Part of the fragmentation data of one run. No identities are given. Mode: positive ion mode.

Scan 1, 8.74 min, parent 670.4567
    85.1027(5)
    108.0838(4)
    133.0863(4)
    186.1210(3)
    267.1841(4)
    324.0939(4)
    391.3119(4)
    467.3058(4)
    526.4795(6)
    651.4207(3)
    662.5131(4)
    667.3992(4)
    668.4011(6)
    670.4547(100)

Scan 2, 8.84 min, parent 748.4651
    102.0523(8)
    164.0061(9)
    167.9775(13)
    184.0686(23)
    185.9876(24)
    314.1873(8)
    427.2094(8)
    549.4723(16)
    577.5020(19)
    604.5261(23)
    605.5327(17)
    606.5331(12)
    705.4508(8)
    748.4623(100)

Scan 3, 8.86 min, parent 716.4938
    97.0973(8)
    111.1106(9)
    123.1111(9)
    135.1119(10)
    149.1269(8)
    237.2112(12)
    265.2416(13)
    280.2526(9)
    311.2444(11)
    339.2739(8)
    575.4792(100)
    576.4813(50)
    577.4946(58)
    578.5003(26)

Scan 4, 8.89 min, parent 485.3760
    109.8527(4)
    155.0676(4)
    206.9878(5)
    209.0752(4)
    214.0543(3)
    228.2314(4)
    256.2628(4)
    257.2316(3)
    327.2357(6)
    377.2171(6)
    396.8718(3)
    399.1443(3)
    441.2583(4)
    485.3760(100)

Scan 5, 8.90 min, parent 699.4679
    81.0720(7)
    109.1004(6)
    117.0887(6)
    120.9643(10)
    121.0988(6)
    164.0072(28)
    537.4823(13)
    538.4834(7)
    559.4646(7)
    560.4700(7)
    563.4961(77)
    657.4360(11)
    658.4416(7)
    699.4689(100)

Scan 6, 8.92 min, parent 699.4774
    93.0724(5)
    95.0844(7)
    120.9657(11)
    135.1160(6)
    164.0088(23)
    294.2756(9)
    313.2736(7)
    537.4873(6)
    538.4898(11)
    559.4752(9)
    563.5043(90)
    564.5097(11)
    657.4493(13)
    699.4785(100)

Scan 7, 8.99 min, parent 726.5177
    95.0870(8)
    120.9681(49)
    164.0119(100)
    251.2421(5)
    427.2284(7)
    563.5140(49)
    564.5159(20)
    585.4961(49)
    586.4983(21)
    589.5283(39)
    683.4745(31)
    684.4776(13)
    685.4764(5)
    726.5181(47)

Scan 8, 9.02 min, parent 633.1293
    144.0769(5)
    168.0992(6)
    223.0604(5)
    224.0593(5)
    225.0409(10)
    287.0032(5)
    287.9933(6)
    301.0495(5)
    357.0543(8)
    493.4099(10)
    525.8349(6)
    631.4301(7)
    631.4504(8)
    633.1292(100)

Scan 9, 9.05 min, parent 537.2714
    173.1128(5)
    233.1315(4)
    256.2408(5)
    259.7758(4)
    266.9795(4)
    282.2565(4)
    311.2754(5)
    312.2739(3)
    370.6784(3)
    420.2660(3)
    467.1644(6)
    521.3613(3)
    535.2889(6)
    537.2734(100)

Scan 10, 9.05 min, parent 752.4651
    120.9571(55)
    163.9977(100)
    184.0628(21)
    589.4767(24)
    590.4799(21)
    591.4911(15)
    611.4561(32)
    612.4551(20)
    613.4744(16)
    711.4433(26)
    749.4332(36)
    750.4551(58)
    750.9557(40)
    752.4623(29)

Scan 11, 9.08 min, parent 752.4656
    95.0804(17)
    120.9573(72)
    163.9962(100)
    184.0606(19)
    589.4766(34)
    590.4810(21)
    591.4902(14)
    611.4583(36)
    613.4721(19)
    709.4243(33)
    749.4384(35)
    750.4525(57)
    750.9551(21)
    752.4630(32)

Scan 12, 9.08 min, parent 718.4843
    95.0781(14)
    111.1100(8)
    117.0833(19)
    121.0930(9)
    149.1203(11)
    239.2214(14)
    247.2281(10)
    265.2317(14)
    294.2601(12)
    575.4630(92)
    576.4672(23)
    577.4753(100)
    578.4817(30)
    579.4957(14)

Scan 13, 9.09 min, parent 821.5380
    131.0837(10)
    153.0917(7)
    155.0756(7)
    183.0949(8)
    203.8897(7)
    215.1401(9)
    230.1026(7)
    342.1919(9)
    458.2623(7)
    505.2882(7)
    540.1423(8)
    554.3432(8)
    634.7142(8)
    821.5392(100)

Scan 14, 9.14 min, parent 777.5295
    163.9992(19)
    167.9675(15)
    184.0640(22)
    185.1025(16)
    185.9827(23)
    207.0451(27)
    208.1306(15)
    389.2219(14)
    435.2559(14)
    641.4119(14)
    737.4810(15)
    774.4576(42)
    775.4781(31)
    777.5320(100)

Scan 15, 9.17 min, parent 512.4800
    83.0824(10)
    85.0968(10)
    86.0530(10)
    97.1028(10)
    102.0877(13)
    228.2181(14)
    256.2537(97)
    257.2531(40)
    274.2626(22)
    283.2488(100)
    284.2545(41)
    311.2847(15)
    510.3230(13)
    512.4804(87)

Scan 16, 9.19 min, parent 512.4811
    88.0717(7)
    113.0304(7)
    125.0667(7)
    226.2302(7)
    228.2248(9)
    256.2530(100)
    256.2869(10)
    257.2571(15)
    283.2529(98)
    283.3075(8)
    284.2550(26)
    510.5033(8)
    510.5546(8)
    512.4823(58)

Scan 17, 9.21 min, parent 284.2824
    83.0826(10)
    92.0555(11)
    96.0889(12)
    101.0523(13)
    134.0885(14)
    152.0470(15)
    181.0956(10)
    201.1281(11)
    214.2357(11)
    231.1598(11)
    241.0405(12)
    244.1118(15)
    266.2721(16)
    284.2840(100)

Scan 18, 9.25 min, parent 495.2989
    152.1244(5)
    163.1548(5)
    166.1342(5)
    188.1583(6)
    196.2273(4)
    229.2059(5)
    255.2250(5)
    346.7122(5)
    432.3864(4)
    468.8517(5)
    475.2526(5)
    493.3106(7)
    493.3663(4)
    495.2968(100)

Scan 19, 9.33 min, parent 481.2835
    105.0707(8)
    110.0578(11)
    123.1164(8)
    137.0417(8)
    147.1180(7)
    152.0609(7)
    171.1320(7)
    198.1509(8)
    293.1636(9)
    303.3667(8)
    339.8069(8)
    355.1361(8)
    443.2816(8)
    481.2839(100)

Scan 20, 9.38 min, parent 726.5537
    120.9746(62)
    164.0196(100)
    231.1710(12)
    233.1920(14)
    265.2693(19)
    563.5413(78)
    564.5480(12)
    585.5272(48)
    586.5278(24)
    589.5586(87)
    590.5580(13)
    683.5099(33)
    685.5092(13)
    726.5481(59)

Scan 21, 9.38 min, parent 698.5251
    105.0749(20)
    131.0952(22)
    146.1042(20)
    157.1168(21)
    164.0230(31)
    166.1384(22)
    171.1276(17)
    299.2785(16)
    553.5467(29)
    554.5499(30)
    557.4932(100)
    558.4984(47)
    653.4396(17)
    698.5153(19)

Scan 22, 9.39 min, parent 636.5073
    95.0909(7)
    109.1088(10)
    123.1269(5)
    183.1873(6)
    197.2057(5)
    211.2233(13)
    225.2376(5)
    226.2378(4)
    239.2529(7)
    240.2610(6)
    254.2658(8)
    495.4776(100)
    496.4815(33)
    497.4850(11)

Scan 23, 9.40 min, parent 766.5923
    117.1008(16)
    120.9760(39)
    164.0214(100)
    177.1285(18)
    409.2985(17)
    603.5760(54)
    604.5822(17)
    625.5627(54)
    626.5657(28)
    643.5741(19)
    723.5422(32)
    763.5574(28)
    764.5612(29)
    766.5959(49)

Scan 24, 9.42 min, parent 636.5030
    85.1076(4)
    95.0905(7)
    109.1096(6)
    123.1258(4)
    183.1875(5)
    211.2214(12)
    212.2236(4)
    226.2324(6)
    240.2490(5)
    254.2652(9)
    285.2593(4)
    495.4742(100)
    496.4776(35)
    497.4817(7)

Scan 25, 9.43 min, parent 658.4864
    120.9742(85)
    146.0067(18)
    164.0190(100)
    165.0204(22)
    211.2211(29)
    313.2208(17)
    495.4758(87)
    496.4756(37)
    505.3632(19)
    517.4591(83)
    521.4997(17)
    535.4725(21)
    615.4420(22)
    658.4770(37)

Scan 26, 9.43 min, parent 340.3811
    88.0817(8)
    95.0948(10)
    111.0857(8)
    117.0753(7)
    221.1322(7)
    222.1266(8)
    248.1191(7)
    256.1303(8)
    271.2400(9)
    284.3135(14)
    296.3178(10)
    311.1063(8)
    338.3641(11)
    340.3791(100)

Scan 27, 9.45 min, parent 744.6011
    95.0922(6)
    97.1068(6)
    109.1075(7)
    120.9740(8)
    164.0189(15)
    265.2701(17)
    308.3158(10)
    339.3108(11)
    578.5595(6)
    600.5410(7)
    603.5740(100)
    604.5763(41)
    605.5817(17)
    741.5670(8)

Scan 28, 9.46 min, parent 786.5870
    117.0973(6)
    173.1143(10)
    175.1453(9)
    215.1608(6)
    313.2154(6)
    331.2286(8)
    357.9151(6)
    371.2670(6)
    409.2962(9)
    505.3586(6)
    525.8835(7)
    612.9581(6)
    783.3182(7)
    786.5899(100)

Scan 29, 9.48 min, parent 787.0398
    117.0923(7)
    175.1328(6)
    186.1242(6)
    273.1899(5)
    331.2188(6)
    380.2411(5)
    447.2882(7)
    467.3034(7)
    496.3364(6)
    505.3353(5)
    548.0315(7)
    612.4121(5)
    641.4308(6)
    787.0435(100)

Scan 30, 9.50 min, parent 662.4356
    95.0788(4)
    109.0932(6)
    121.0941(4)
    123.1086(4)
    135.1086(5)
    137.1239(5)
    211.1940(12)
    237.2074(6)
    254.2304(4)
    280.2468(5)
    311.2397(5)
    521.4245(100)
    522.4282(36)
    523.4318(10)

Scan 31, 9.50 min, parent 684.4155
    89.0540(23)
    95.0826(25)
    120.9582(97)
    121.0953(28)
    163.9999(93)
    521.4238(100)
    522.4329(34)
    522.5079(19)
    543.4070(82)
    544.4134(19)
    641.3713(65)
    642.3797(34)
    643.3849(19)
    684.4141(84)

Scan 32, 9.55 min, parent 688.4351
    109.0927(10)
    121.0904(10)
    135.1050(9)
    163.9959(6)
    219.1944(7)
    237.2030(16)
    239.2184(10)
    282.2532(8)
    311.2332(9)
    313.2465(10)
    547.4284(62)
    548.4302(34)
    549.4394(23)
    551.4592(100)

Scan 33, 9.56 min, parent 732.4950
    99.0709(9)
    102.0573(7)
    109.0919(14)
    111.1094(7)
    115.0677(13)
    149.1213(9)
    184.0566(8)
    239.2170(8)
    447.2578(8)
    589.4719(84)
    590.4767(31)
    591.4875(100)
    592.4889(54)
    593.4944(8)

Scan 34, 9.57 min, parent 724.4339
    91.0493(27)
    117.0816(38)
    120.9566(27)
    131.0750(28)
    163.9949(79)
    175.1211(26)
    563.4602(26)
    564.4579(32)
    578.4774(31)
    579.4800(77)
    580.4844(100)
    583.4246(94)
    584.4293(69)
    585.4344(47)

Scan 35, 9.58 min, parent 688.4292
    95.0765(8)
    121.0909(7)
    123.1052(5)
    135.1038(9)
    219.1919(7)
    237.2005(17)
    239.2161(4)
    280.2388(10)
    282.2509(5)
    311.2320(9)
    547.4220(100)
    548.4258(34)
    549.4311(13)
    551.4528(38)

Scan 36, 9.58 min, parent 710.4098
    120.9552(45)
    124.0695(11)
    163.9944(100)
    413.1672(11)
    547.4205(49)
    548.4243(17)
    549.4308(17)
    551.4536(14)
    569.4019(45)
    570.4084(27)
    573.4327(12)
    667.3675(32)
    668.3690(12)
    710.4044(27)

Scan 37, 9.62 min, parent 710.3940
    120.9522(42)
    163.9901(100)
    239.2132(10)
    413.1555(12)
    547.4123(37)
    548.4185(24)
    551.4350(15)
    569.3917(61)
    570.3895(17)
    573.4191(16)
    667.3574(29)
    668.3581(11)
    707.3771(10)
    710.3899(31)

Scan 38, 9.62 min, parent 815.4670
    117.0756(6)
    157.1048(5)
    175.1158(5)
    177.0967(5)
    186.1067(12)
    190.0935(6)
    255.1317(5)
    416.2310(8)
    429.2328(7)
    496.2752(8)
    505.2827(5)
    554.3099(6)
    569.3506(5)
    815.4678(100)

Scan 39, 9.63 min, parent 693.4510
    95.0759(4)
    97.0904(3)
    109.0894(6)
    123.1029(3)
    137.1160(3)
    239.2131(10)
    282.2490(7)
    313.2397(7)
    314.2415(3)
    549.4218(8)
    550.4268(4)
    551.4438(100)
    552.4468(42)
    553.4470(8)

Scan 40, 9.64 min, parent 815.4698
    124.0667(7)
    133.0696(7)
    146.0782(9)
    190.0964(8)
    212.1128(9)
    215.1256(11)
    435.2345(7)
    467.2669(8)
    612.8429(7)
    621.3550(8)
    641.3599(8)
    679.3771(7)
    795.4651(8)
    815.4744(100)

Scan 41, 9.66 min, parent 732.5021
    111.1083(9)
    163.9971(10)
    239.2208(13)
    265.2333(13)
    371.7137(8)
    467.2758(12)
    554.3414(12)
    589.4777(44)
    590.4835(24)
    591.4911(100)
    592.4958(43)
    593.5003(14)
    612.3657(8)
    670.3948(12)

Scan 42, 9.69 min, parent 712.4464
    97.0936(18)
    108.0791(16)
    120.9576(55)
    146.0827(18)
    163.9984(84)
    547.4335(17)
    551.4634(39)
    571.4393(100)
    572.4365(30)
    573.4483(37)
    575.4706(21)
    577.4830(19)
    671.4327(21)
    710.4330(15)

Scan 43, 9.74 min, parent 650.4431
    81.0646(2)
    95.0792(4)
    109.0949(5)
    123.1115(3)
    197.1803(5)
    211.1954(11)
    225.2118(8)
    254.2348(5)
    268.2498(3)
    285.2295(3)
    299.2426(3)
    509.4306(100)
    510.4327(37)
    511.4356(9)

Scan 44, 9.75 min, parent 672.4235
    120.9598(82)
    164.0013(100)
    173.0891(25)
    175.1158(26)
    487.3016(25)
    509.4310(96)
    510.4319(52)
    531.4139(58)
    532.4167(27)
    629.3834(42)
    641.3953(31)
    669.3927(35)
    670.4171(24)
    672.4243(55)

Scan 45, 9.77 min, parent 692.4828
    95.0806(10)
    109.0957(9)
    123.1105(7)
    137.1249(5)
    239.2245(19)
    240.2267(5)
    282.2634(9)
    313.2567(18)
    548.4421(11)
    549.4561(13)
    550.4620(5)
    551.4726(100)
    552.4760(54)
    553.4804(13)

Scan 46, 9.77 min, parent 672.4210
    95.0823(17)
    120.9591(47)
    163.9993(57)
    168.0964(17)
    233.1629(18)
    419.1994(19)
    496.2998(35)
    509.4286(100)
    510.4322(45)
    531.4108(73)
    535.4468(29)
    629.3845(34)
    630.3843(19)
    672.4169(58)

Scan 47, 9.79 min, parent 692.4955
    109.0968(8)
    117.0866(10)
    167.9724(6)
    239.2289(20)
    240.2324(8)
    282.2721(10)
    313.2636(7)
    548.4563(11)
    549.4687(16)
    550.4734(7)
    551.4813(100)
    551.5683(7)
    552.4858(56)
    553.4899(10)

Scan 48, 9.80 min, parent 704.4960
    95.0809(7)
    109.0974(11)
    135.1129(11)
    146.0875(7)
    165.1540(8)
    199.0874(6)
    313.2594(6)
    351.7158(7)
    380.2379(6)
    554.3385(6)
    555.3474(6)
    563.4818(100)
    564.4840(39)
    565.4878(15)

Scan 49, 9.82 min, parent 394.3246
    93.0575(1)
    106.0592(1)
    133.0806(1)
    134.0895(14)
    135.0932(1)
    151.8222(1)
    182.0793(1)
    210.1158(1)
    322.2350(1)
    323.2420(3)
    324.2427(2)
    349.2127(1)
    355.2278(1)
    394.3243(100)

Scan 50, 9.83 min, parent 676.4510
    95.0783(6)
    109.0944(4)
    123.1089(5)
    135.1109(5)
    149.1230(6)
    151.1406(4)
    225.2076(12)
    237.2086(8)
    280.2507(4)
    299.2436(5)
    311.2415(4)
    535.4414(100)
    536.4443(41)
    537.4489(12)

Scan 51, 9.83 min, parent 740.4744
    109.0971(15)
    117.0834(14)
    120.9586(35)
    163.9987(100)
    164.9999(14)
    577.4859(30)
    578.4880(19)
    597.4556(30)
    598.4586(13)
    599.4627(40)
    600.4671(26)
    603.5001(86)
    697.4380(26)
    740.4753(32)

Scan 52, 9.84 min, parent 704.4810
    115.0705(8)
    121.0917(8)
    131.0825(8)
    371.2120(16)
    377.2219(8)
    380.2195(11)
    438.2636(11)
    455.2731(11)
    496.2980(10)
    561.4489(8)
    563.4703(100)
    564.4718(42)
    565.4816(12)
    641.8885(11)

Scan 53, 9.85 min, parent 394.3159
    106.0557(1)
    134.0860(23)
    135.0897(1)
    148.0996(1)
    206.1045(1)
    282.1957(1)
    313.1852(1)
    322.2274(2)
    323.2343(4)
    324.2407(1)
    349.2066(1)
    379.2824(1)
    394.3157(100)

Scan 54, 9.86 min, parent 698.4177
    120.9565(45)
    135.1049(19)
    146.0808(21)
    163.9956(100)
    175.1184(20)
    438.2477(20)
    535.4287(62)
    536.4370(20)
    537.4313(23)
    557.4088(67)
    558.4095(50)
    612.8639(20)
    655.3754(63)
    698.4172(68)

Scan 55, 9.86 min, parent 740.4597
    120.9563(20)
    163.9959(60)
    265.2308(14)
    308.2695(19)
    339.2632(12)
    577.4717(36)
    583.3506(13)
    597.4313(14)
    599.4538(38)
    600.4581(12)
    603.4845(100)
    697.4229(26)
    737.4340(11)
    740.4598(26)

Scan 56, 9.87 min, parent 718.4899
    95.0781(6)
    109.0934(9)
    123.1086(3)
    149.1231(3)
    163.1381(3)
    239.2217(8)
    265.2358(7)
    282.2602(4)
    308.2737(7)
    313.2538(4)
    339.2690(4)
    577.4799(100)
    578.4827(36)
    579.4877(12)

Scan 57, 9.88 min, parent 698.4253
    120.9585(57)
    145.9878(24)
    163.9972(100)
    165.0008(19)
    175.1219(19)
    413.1797(16)
    438.7603(16)
    535.4362(57)
    536.4411(25)
    557.4180(52)
    558.4188(22)
    655.3879(40)
    695.3985(17)
    698.4247(64)

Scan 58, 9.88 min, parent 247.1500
    106.0805(7)
    107.0517(14)
    124.0468(9)
    124.0791(100)
    125.0800(13)
    136.0513(7)
    147.0651(7)
    148.0780(22)
    149.0817(7)
    162.0672(7)
    165.0980(11)
    174.1193(8)
    183.0659(7)
    193.1307(7)

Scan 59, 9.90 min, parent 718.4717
    85.0930(4)
    95.0758(6)
    97.0915(3)
    109.0916(5)
    135.1051(4)
    151.1355(5)
    239.2155(8)
    265.2284(11)
    308.2669(5)
    313.2457(4)
    339.2596(4)
    577.4655(100)
    578.4699(47)
    579.4725(13)

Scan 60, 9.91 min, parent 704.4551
    123.1058(15)
    135.1083(14)
    175.1164(15)
    251.2170(15)
    381.1925(13)
    409.2280(15)
    439.2442(15)
    531.9735(18)
    561.4355(45)
    562.4423(13)
    563.4512(100)
    564.4556(53)
    565.4619(17)
    583.8386(15)

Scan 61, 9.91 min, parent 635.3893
    99.0691(5)
    124.0700(6)
    143.0775(5)
    177.0969(5)
    247.8072(6)
    305.1704(5)
    410.2360(5)
    415.9001(5)
    416.9102(6)
    509.2566(11)
    553.2932(5)
    554.3199(6)
    633.6392(5)
    635.3897(100)

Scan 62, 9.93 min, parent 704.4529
    95.0775(23)
    99.0681(11)
    102.0580(11)
    115.0623(9)
    175.1197(12)
    177.0955(9)
    313.2491(11)
    415.8915(11)
    438.2415(10)
    561.4340(56)
    562.4340(33)
    563.4496(100)
    564.4476(31)
    702.4252(14)

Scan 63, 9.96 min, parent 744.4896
    95.0783(12)
    137.1247(12)
    163.9927(17)
    265.2298(18)
    308.2696(13)
    339.2598(17)
    531.9922(12)
    600.4564(14)
    603.4828(100)
    604.4855(83)
    605.4909(36)
    612.8544(12)
    641.3642(12)
    742.4614(12)

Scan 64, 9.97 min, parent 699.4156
    120.9557(61)
    123.1067(26)
    146.0819(34)
    163.9943(100)
    186.1053(29)
    331.1778(25)
    380.2216(24)
    496.2840(30)
    535.4271(63)
    536.4313(31)
    557.4062(38)
    561.4396(89)
    562.4318(29)
    655.3702(45)

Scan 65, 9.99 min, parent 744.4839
    80.0465(19)
    115.0663(15)
    120.9546(24)
    121.0890(14)
    145.9859(19)
    186.1132(14)
    244.1471(15)
    265.2256(17)
    266.2282(14)
    603.4817(100)
    604.4861(71)
    605.4821(30)
    670.8914(16)
    741.4470(14)

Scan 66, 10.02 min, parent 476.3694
    76.0628(7)
    145.0884(9)
    177.0780(8)
    196.0065(9)
    248.1777(11)
    259.1461(9)
    302.1605(10)
    311.1763(10)
    343.1897(9)
    376.0336(8)
    388.2192(8)
    461.4040(8)
    474.1843(8)
    476.3697(100)

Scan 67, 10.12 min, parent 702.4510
    97.0943(14)
    124.0676(15)
    149.1179(18)
    237.2087(22)
    238.2027(17)
    239.2182(16)
    311.2317(16)
    331.1851(13)
    561.4431(100)
    562.4526(19)
    563.4586(52)
    641.3923(16)
    679.4009(14)
    699.4357(43)

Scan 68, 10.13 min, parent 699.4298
    95.0763(18)
    117.0836(20)
    120.9555(27)
    146.0867(19)
    163.9971(45)
    168.0935(19)
    177.1014(23)
    371.2193(21)
    438.2480(30)
    535.4282(27)
    561.4473(100)
    562.4464(33)
    583.3481(22)
    699.4316(32)

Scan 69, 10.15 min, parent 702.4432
    95.0753(16)
    294.2556(11)
    311.2288(13)
    342.6913(12)
    377.2124(11)
    409.7288(13)
    493.2888(13)
    505.2884(13)
    561.4398(100)
    562.4404(28)
    563.4521(32)
    564.4595(14)
    670.3945(14)
    699.4150(17)

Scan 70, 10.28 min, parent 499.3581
    158.9626(4)
    164.0174(4)
    176.9357(6)
    192.0920(5)
    196.1273(4)
    204.0510(6)
    205.1315(5)
    216.9973(5)
    271.1569(14)
    273.1719(100)
    273.2208(8)
    274.1750(22)
    329.2463(5)
    499.3558(11)

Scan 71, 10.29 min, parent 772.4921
    124.0758(48)
    197.1168(57)
    273.1770(68)
    351.7139(57)
    389.2382(56)
    447.2684(45)
    467.2915(45)
    583.3683(56)
    610.3765(42)
    612.3905(51)
    641.4156(48)
    768.7471(50)
    770.8104(47)
    772.4954(100)

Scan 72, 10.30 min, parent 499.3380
    119.0807(5)
    151.1374(5)
    153.1209(5)
    155.0036(5)
    175.0430(5)
    205.9610(5)
    227.1935(5)
    264.2386(6)
    271.1477(20)
    273.1603(100)
    274.1652(21)
    285.7941(5)
    436.2802(5)
    499.3373(12)

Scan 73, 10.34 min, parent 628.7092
    108.0738(32)
    216.1167(34)
    321.2243(33)
    389.2309(37)
    454.9398(33)
    467.2887(30)
    474.9429(35)
    547.3446(32)
    603.4174(31)
    605.3502(30)
    623.3311(30)
    626.8698(40)
    626.9294(33)
    628.7127(100)

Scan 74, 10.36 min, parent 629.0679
    97.0094(9)
    117.0859(11)
    175.1380(9)
    281.8346(9)
    295.1094(9)
    380.2424(12)
    389.2354(19)
    409.7621(9)
    445.2501(10)
    447.2760(10)
    582.8260(9)
    626.2775(15)
    627.4805(16)
    629.0661(100)

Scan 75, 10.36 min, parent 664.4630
    95.0809(12)
    102.0645(8)
    113.1272(8)
    117.0853(13)
    211.1950(25)
    239.2275(11)
    254.2383(8)
    263.1750(10)
    273.1723(8)
    313.2648(8)
    497.3052(9)
    523.4514(100)
    524.4521(48)
    525.4578(14)

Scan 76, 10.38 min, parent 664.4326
    95.0767(7)
    99.0698(5)
    123.1087(7)
    137.1189(8)
    211.1887(13)
    239.2184(9)
    254.2271(7)
    313.2419(5)
    381.0789(5)
    523.4265(100)
    523.4924(5)
    524.4313(40)
    525.4346(11)
    662.3891(5)

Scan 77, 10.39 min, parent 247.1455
    90.9566(11)
    91.0457(9)
    93.0598(12)
    106.0608(9)
    107.0519(13)
    124.0761(100)
    125.0812(10)
    147.0625(10)
    148.0788(10)
    163.0849(12)
    165.1007(13)
    190.0813(9)
    206.1176(10)
    235.1238(12)

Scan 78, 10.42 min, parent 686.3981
    120.9523(54)
    163.9930(100)
    175.1088(32)
    313.1616(34)
    415.8938(34)
    496.2708(47)
    523.4117(70)
    524.4146(48)
    525.8022(36)
    545.3879(45)
    546.3971(33)
    643.3680(58)
    683.3617(37)
    686.4040(69)

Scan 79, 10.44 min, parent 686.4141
    120.9556(47)
    163.9934(100)
    186.1077(39)
    247.8082(25)
    351.6977(25)
    387.1560(25)
    389.2169(27)
    409.2299(27)
    523.4241(55)
    524.4285(33)
    545.4025(42)
    546.4175(29)
    643.3681(31)
    686.4101(27)

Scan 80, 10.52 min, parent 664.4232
    95.0739(11)
    109.0907(9)
    123.1041(5)
    211.1872(12)
    225.1957(5)
    239.2144(9)
    240.2164(5)
    254.2210(6)
    285.2178(7)
    313.2470(7)
    523.4196(100)
    524.4233(67)
    525.4314(7)
    662.7112(5)

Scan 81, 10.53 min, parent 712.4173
    120.9528(71)
    163.9933(100)
    186.0996(24)
    409.7255(24)
    549.4330(87)
    550.4326(31)
    571.4102(54)
    612.3594(29)
    669.3755(29)
    670.3770(39)
    709.4118(23)
    709.9227(21)
    710.1795(30)
    712.4138(67)

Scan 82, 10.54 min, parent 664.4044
    95.0722(8)
    109.0866(10)
    137.1199(5)
    211.1795(13)
    239.2069(14)
    254.2137(6)
    282.2450(5)
    285.2038(6)
    313.2345(8)
    523.4047(100)
    524.4072(31)
    525.4098(7)
    662.3778(4)
    662.6876(5)

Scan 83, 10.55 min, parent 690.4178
    95.0742(10)
    107.0700(6)
    109.0866(7)
    135.0983(6)
    237.1900(9)
    239.2052(10)
    280.2284(8)
    311.2172(5)
    313.2314(5)
    409.2289(6)
    549.4182(100)
    550.4191(40)
    551.4229(12)
    552.4346(5)

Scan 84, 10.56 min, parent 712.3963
    120.9501(36)
    163.9884(100)
    181.9965(27)
    549.4155(51)
    549.4708(23)
    550.4190(32)
    571.3961(97)
    572.3979(37)
    669.3662(30)
    670.3757(34)
    709.3752(29)
    710.1428(23)
    710.3779(23)
    712.3971(80)

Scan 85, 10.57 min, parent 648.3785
    379.2188(29)
    381.1917(31)
    389.2187(45)
    435.2207(35)
    447.2530(37)
    453.9340(29)
    467.2655(38)
    496.2760(38)
    525.2944(29)
    574.3713(33)
    621.5914(29)
    641.8943(42)
    642.7170(30)
    648.3784(100)

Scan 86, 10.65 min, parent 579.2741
    130.1365(8)
    153.0425(8)
    155.0112(10)
    245.0284(8)
    277.0863(9)
    414.2425(8)
    420.0522(8)
    439.1474(8)
    533.2417(9)
    576.2792(9)
    576.3463(10)
    577.1958(15)
    577.3486(8)
    579.2705(100)

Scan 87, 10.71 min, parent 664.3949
    117.0708(10)
    211.1709(6)
    212.1792(8)
    239.2033(7)
    282.2405(8)
    285.1989(8)
    313.2326(6)
    454.2412(6)
    464.2388(6)
    523.3969(100)
    524.4044(21)
    525.4133(7)
    525.7939(6)
    662.3743(6)

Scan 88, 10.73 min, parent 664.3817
    109.0833(29)
    115.0550(14)
    123.0986(30)
    252.1178(9)
    283.2376(11)
    319.1474(9)
    416.1964(11)
    438.2203(15)
    438.2495(10)
    487.2496(11)
    523.3873(100)
    524.3901(34)
    524.4778(11)
    662.7134(11)

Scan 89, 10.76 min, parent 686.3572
    95.0675(12)
    120.9446(14)
    163.9825(20)
    280.2123(13)
    409.6975(9)
    496.2361(10)
    523.3799(17)
    525.2738(9)
    545.3627(18)
    549.3937(100)
    643.3133(10)
    670.3436(9)
    683.0327(10)
    686.3529(11)

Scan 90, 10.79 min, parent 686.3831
    117.0712(10)
    120.9474(8)
    163.9887(9)
    237.1876(9)
    239.2089(13)
    396.8650(11)
    496.7653(14)
    523.4032(17)
    545.3804(16)
    549.4140(100)
    621.3206(8)
    643.3506(10)
    683.3511(10)
    686.3780(9)

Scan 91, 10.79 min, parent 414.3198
    117.0561(12)
    155.1278(9)
    203.0660(10)
    215.1313(11)
    249.1162(9)
    301.0983(9)
    311.2263(10)
    341.1381(11)
    360.1458(10)
    369.2104(15)
    371.1936(12)
    377.2441(10)
    399.1746(10)
    414.3187(100)

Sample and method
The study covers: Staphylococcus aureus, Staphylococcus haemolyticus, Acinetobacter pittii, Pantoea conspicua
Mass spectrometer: maXis
Preparation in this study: 50% MeOH extraction of bacterial isolates; C18 reversed-phase UHPLC, Bruker maXis Impact QTOF, positive mode LC-MS/MS, 5 uL injection.
Sample: material: bacterial isolate extract; method: C18 reversed phase, positive mode, maXis Impact; extract: 50% methanol
Project: Metabolome vs Metagenome Project
